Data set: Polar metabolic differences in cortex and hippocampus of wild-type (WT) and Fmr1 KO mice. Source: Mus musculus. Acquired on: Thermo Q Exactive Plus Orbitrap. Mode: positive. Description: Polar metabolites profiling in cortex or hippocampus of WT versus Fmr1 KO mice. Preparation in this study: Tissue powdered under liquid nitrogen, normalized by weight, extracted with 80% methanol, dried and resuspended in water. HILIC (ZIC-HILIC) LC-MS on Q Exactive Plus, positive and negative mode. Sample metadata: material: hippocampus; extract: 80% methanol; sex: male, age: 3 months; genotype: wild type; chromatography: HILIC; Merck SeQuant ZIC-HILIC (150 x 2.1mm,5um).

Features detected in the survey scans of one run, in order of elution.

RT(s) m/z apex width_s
365 106.050 1.1e5 19
365 193.133 1.1e5 88
365 162.022 1.1e5 23
365 691.751 9.9e4 12
365 157.134 8.8e4 54
365 303.141 7.1e4 29
365 158.027 5.3e4 13
366 830.033 3.9e5 23
366 148.060 1.9e5 23
366 112.047 1.4e5 9
366 133.105 5.8e4 13
367 150.077 2.9e5 22
367 829.765 1.3e5 9
367 778.657 1.3e5 9
367 477.162 9.7e4 30
367 161.096 7.5e4 46
367 119.016 7.4e4 13
367 316.284 7.2e4 74
367 156.138 6.0e4 12
367 76.076 5.6e4 14
369 829.900 3.1e5 25
369 183.186 1.5e5 13
369 156.042 1.3e5 33
369 158.082 1.0e5 12
369 137.107 9.7e4 19
369 168.069 9.7e4 19
369 199.063 9.2e4 23
369 120.081 6.5e4 29
369 116.127 5.2e4 14
369 218.113 4.4e4 19
370 348.068 9.2e4 38
370 288.056 7.3e4 16
370 283.052 5.9e4 10
372 509.160 2.6e5 20
372 732.382 2.0e5 20
372 205.118 2.0e5 22
372 134.081 1.0e5 23
372 232.094 9.1e4 23
372 245.090 8.3e4 14
372 121.040 8.0e4 12
372 261.181 7.1e4 23
372 107.071 6.6e4 17
372 219.174 4.8e4 36
373 113.048 2.5e5 20
373 455.180 1.8e5 28
373 732.677 1.2e5 13
373 267.155 8.9e4 38
373 199.169 5.7e4 41
373 777.904 4.8e4 13
373 232.169 4.8e4 23
375 282.048 4.8e5 29
375 209.018 4.0e5 20
375 185.165 2.8e5 30
375 222.097 2.7e5 39
375 95.024 2.2e5 17
375 286.995 7.0e4 13
375 265.014 6.8e4 10
375 256.263 6.2e4 42
375 295.129 4.3e4 12
376 160.060 3.9e5 20
376 188.128 2.6e5 23
376 170.970 2.4e5 19
376 112.054 1.3e5 23
376 732.854 1.2e5 12
376 487.214 7.4e4 12
376 83.050 5.5e4 41
376 115.095 5.5e4 38
376 334.113 5.5e4 9
376 156.102 5.2e4 10
376 228.123 4.0e4 7
378 112.048 1.6e5 9
378 212.106 9.9e4 45
378 231.000 9.5e4 28
378 352.123 8.3e4 22
378 316.102 7.3e4 19
378 241.180 5.5e4 35
379 203.139 5.6e5 43
379 146.980 3.5e5 6
379 261.144 7.0e4 38
379 120.066 6.6e4 15
379 808.144 5.9e4 10
379 215.094 5.3e4 25
379 297.242 4.9e4 10
381 111.056 3.7e5 20
381 187.108 2.5e5 33
381 324.217 6.5e4 61
381 191.102 4.9e4 16
381 198.124 4.2e4 12
382 691.973 7.6e4 12
382 940.881 5.6e4 20
382 169.134 5.1e4 9
382 123.081 4.8e4 22
383 288.203 1.7e5 25
383 74.024 1.7e5 20
383 196.097 7.1e4 26
383 262.068 7.1e4 17
383 245.076 4.6e4 12
385 786.163 1.8e5 32
385 227.114 6.7e4 32
385 212.081 5.2e4 6
386 186.076 5.3e5 41
386 215.154 5.2e5 7
386 217.068 3.0e5 17
386 217.154 2.9e5 22
386 126.055 2.7e5 30
386 168.065 1.3e5 35
386 194.048 1.2e5 49
386 115.087 9.8e4 42
386 889.462 8.6e4 7
386 243.185 8.5e4 17
386 178.035 7.3e4 51
386 732.264 7.1e4 10
386 260.197 7.0e4 17
386 122.097 6.7e4 19
386 144.927 6.1e4 13
386 175.131 4.8e4 22
388 267.058 4.0e5 16
388 129.102 3.7e5 42
388 246.094 3.6e5 22
388 160.108 1.6e5 15
388 213.094 8.9e4 78
388 855.528 8.7e4 7
388 188.092 7.5e4 25
388 941.180 7.0e4 22
388 251.054 5.5e4 12
388 843.794 5.2e4 15
388 216.123 4.3e4 15
389 146.980 2.3e5 7
389 96.045 1.3e5 48
389 176.128 1.2e5 28
389 222.108 8.5e4 13
389 120.102 6.8e4 51
389 149.060 6.1e4 20
389 101.108 5.7e4 28
389 156.138 5.6e4 17
389 140.011 5.0e4 30
389 365.207 4.9e4 15
391 124.087 4.2e5 38
391 273.048 1.2e5 17
391 197.053 1.1e5 20
391 270.144 8.5e4 32
391 212.212 6.0e4 25
391 257.124 5.9e4 22
392 257.074 2.6e5 16
392 260.053 2.3e5 22
392 217.118 9.7e4 29
392 457.111 9.1e4 23
392 221.074 4.8e4 12
392 180.067 4.2e4 19
394 310.176 1.7e5 38
394 162.050 1.5e5 19
394 118.083 1.2e5 17
394 236.073 7.4e4 16
394 133.061 6.8e4 22
394 167.154 6.2e4 13
394 280.150 5.7e4 10
394 203.052 5.2e4 17
394 212.164 5.1e4 17
394 127.087 4.7e4 16
394 130.123 4.5e4 20
395 175.071 4.4e5 20
395 158.045 3.1e5 19
395 127.050 2.0e5 19
395 175.023 1.6e5 13
395 88.040 7.6e4 17
396 153.041 1.3e5 17
396 188.054 1.1e5 17
396 120.091 8.6e4 20
396 212.104 8.3e4 36
396 639.759 7.5e4 14
396 197.005 6.9e4 16
396 732.616 6.7e4 12
396 141.091 6.3e4 30
399 166.086 2.4e5 29
399 240.109 1.1e5 26
399 155.010 8.4e4 14
401 119.086 5.7e5 48
401 189.073 5.3e5 20
401 825.636 1.3e5 12
401 889.249 1.2e5 10
401 640.045 7.8e4 10
401 156.102 7.1e4 29
401 187.071 6.3e4 16
402 194.102 1.8e5 23
402 324.052 1.6e5 23
402 746.216 1.5e5 30
402 640.117 1.3e5 16
402 328.062 1.2e5 17
402 732.441 1.1e5 17
402 343.147 1.1e5 19
402 517.168 9.9e4 20
402 778.218 9.3e4 10
402 825.558 8.3e4 14
402 211.105 7.7e4 16
402 457.190 5.6e4 13
404 90.092 3.3e5 36
404 215.139 2.0e5 22
404 153.054 1.6e5 22
404 715.350 8.7e4 14
404 125.038 7.9e4 41
405 766.518 1.9e5 17
405 940.982 1.8e5 16
405 135.030 1.6e5 23
405 242.150 1.1e5 19
405 285.095 7.7e4 17
408 589.172 3.8e5 16
408 941.083 1.7e5 20
408 245.160 1.0e5 17
408 139.015 8.9e4 20
408 132.089 8.6e4 64
408 113.060 7.7e4 36
408 220.071 7.5e4 14
410 688.816 2.0e5 12
410 160.035 1.3e5 17
410 766.230 1.2e5 10
410 158.093 1.2e5 19
410 98.060 1.2e5 16
410 280.162 1.1e5 65
411 146.081 5.7e5 9
411 290.159 1.5e5 29
411 715.284 1.4e5 12
411 327.158 1.1e5 23
411 814.326 1.0e5 17
411 286.103 7.4e4 13
412 116.083 2.1e5 20
412 116.057 1.7e5 16
412 940.780 1.2e5 29
412 174.039 1.0e5 26
412 116.030 9.6e4 22
414 115.123 5.7e5 226
414 746.552 2.6e5 6
414 116.084 2.3e5 13
414 369.213 1.7e5 37
414 116.059 1.5e5 12
415 247.165 3.3e5 22
415 118.065 3.2e5 22
415 121.065 1.6e5 20
415 689.355 1.6e5 13
415 163.053 1.4e5 26
415 825.403 1.3e5 10
415 204.063 1.2e5 16
415 159.149 8.7e4 51
415 126.103 8.5e4 17
417 146.165 2.5e5 90
417 766.588 1.9e5 7
417 639.830 1.5e5 25
417 374.239 1.3e5 27
417 830.297 1.2e5 19
417 171.138 1.1e5 35
417 245.077 9.8e4 19
417 279.101 9.7e4 68
417 235.129 9.0e4 10
418 226.045 4.7e5 19
418 95.050 4.1e5 17
418 825.327 2.1e5 7
418 825.634 1.6e5 19
418 639.901 1.4e5 16
418 90.055 1.2e5 14
418 118.123 1.1e5 24
418 133.061 1.0e5 14
418 213.160 9.6e4 88
418 232.042 8.9e4 14
420 137.079 4.2e5 14
420 746.299 2.3e5 12
420 689.278 2.0e5 7
420 778.027 1.8e5 16
420 201.123 1.5e5 24
420 107.049 1.4e5 136
420 131.118 1.1e5 133
420 109.076 8.9e4 51
420 193.095 8.2e4 48
420 889.031 8.1e4 14
421 144.065 5.0e5 17
421 100.076 4.4e5 19
421 688.893 2.2e5 22
421 732.618 2.1e5 30
421 243.095 1.7e5 20
421 101.060 1.2e5 71
421 115.050 1.2e5 14
421 766.660 9.6e4 26
421 81.045 9.4e4 51
421 830.365 8.4e4 12
422 175.058 5.2e5 17
422 134.081 4.3e5 27
422 97.992 1.1e5 104
422 248.027 1.1e5 16
422 330.072 7.4e4 9
422 120.089 7.1e4 11
424 732.559 3.5e5 17
424 82.014 3.3e5 98
424 162.045 2.8e5 9
424 766.446 2.2e5 17
424 165.120 2.0e5 20
424 162.075 1.3e5 10
424 236.072 7.3e4 11
425 162.136 4.9e5 7
425 146.980 3.7e5 10
425 830.231 1.9e5 29
425 163.111 1.4e5 10
425 219.098 1.1e5 14
427 746.381 2.8e5 13
427 766.374 2.7e5 7
427 350.101 1.9e5 17
428 829.898 3.7e5 23
428 830.033 3.7e5 16
428 246.145 2.0e5 16
428 237.164 1.5e5 101
428 153.041 1.5e5 17
428 307.064 1.2e5 14
428 125.071 8.2e4 32
430 778.091 4.5e5 22
430 830.100 4.2e5 16
430 279.093 4.0e5 11
430 889.247 3.0e5 9
430 778.154 2.6e5 16
430 894.018 2.1e5 7
430 128.954 1.8e5 43
430 151.096 1.7e5 78
430 94.066 1.4e5 39
430 235.080 1.3e5 52
430 407.110 1.3e5 11
430 112.112 1.3e5 88
430 101.108 1.1e5 7
430 285.082 7.9e4 13
431 778.406 2.3e5 12
431 417.376 1.6e5 36
431 85.029 1.5e5 22
431 171.138 1.2e5 45
431 91.029 6.9e4 10
433 173.092 5.4e5 24
433 162.093 5.0e5 13
433 146.113 4.2e5 13
433 829.832 2.7e5 10
433 825.094 2.2e5 16
433 596.215 1.3e5 9
433 125.038 1.1e5 46
433 274.187 1.0e5 19
433 269.211 1.0e5 36
434 197.090 4.1e5 22
434 732.381 2.5e5 17
434 618.058 1.3e5 25
434 222.097 1.1e5 30
434 111.044 1.0e5 136
434 84.012 8.3e4 20
434 158.165 8.1e4 52
435 778.217 3.7e5 19
435 162.136 3.4e5 16
435 244.129 2.6e5 22
435 778.342 2.4e5 13
435 233.063 2.2e5 20
435 162.086 1.8e5 13
435 161.097 7.3e4 10
437 829.965 2.7e5 16
437 112.076 2.3e5 20
437 732.441 1.6e5 16
437 243.109 1.5e5 19
437 947.920 1.4e5 17
437 307.095 1.2e5 22
437 246.181 6.1e4 13
438 889.178 2.2e5 6
438 174.040 8.1e4 28
438 140.126 7.3e4 28
438 277.200 6.8e4 19
440 87.045 5.5e5 49
440 203.139 2.9e5 30
440 144.102 2.7e5 22
440 149.026 1.5e5 17
440 188.035 1.1e5 13
440 330.073 8.7e4 33
440 147.022 6.2e4 9
441 596.077 4.5e5 27
441 279.118 1.6e5 16
441 129.066 1.2e5 16
441 156.102 7.7e4 19
441 893.851 6.7e4 10
443 766.375 1.9e5 20
443 830.298 1.6e5 17
443 825.403 1.2e5 25
443 212.086 8.1e4 10
444 204.123 9.9e4 28
444 332.075 8.2e4 13
444 652.071 6.4e4 9
446 344.090 1.6e5 17
446 271.143 1.1e5 74
446 441.155 1.1e5 19
446 180.086 8.3e4 12
446 159.100 8.1e4 17
446 89.071 6.6e4 16
447 269.039 3.7e5 17
447 262.128 3.4e5 19
447 738.635 1.9e5 9
447 173.021 1.5e5 13
447 270.119 1.2e5 20
447 243.134 6.7e4 17
447 89.108 5.4e4 10
448 176.092 3.7e5 17
448 203.102 2.0e5 20
448 127.050 1.2e5 13
448 389.104 8.7e4 17
448 284.961 8.1e4 29
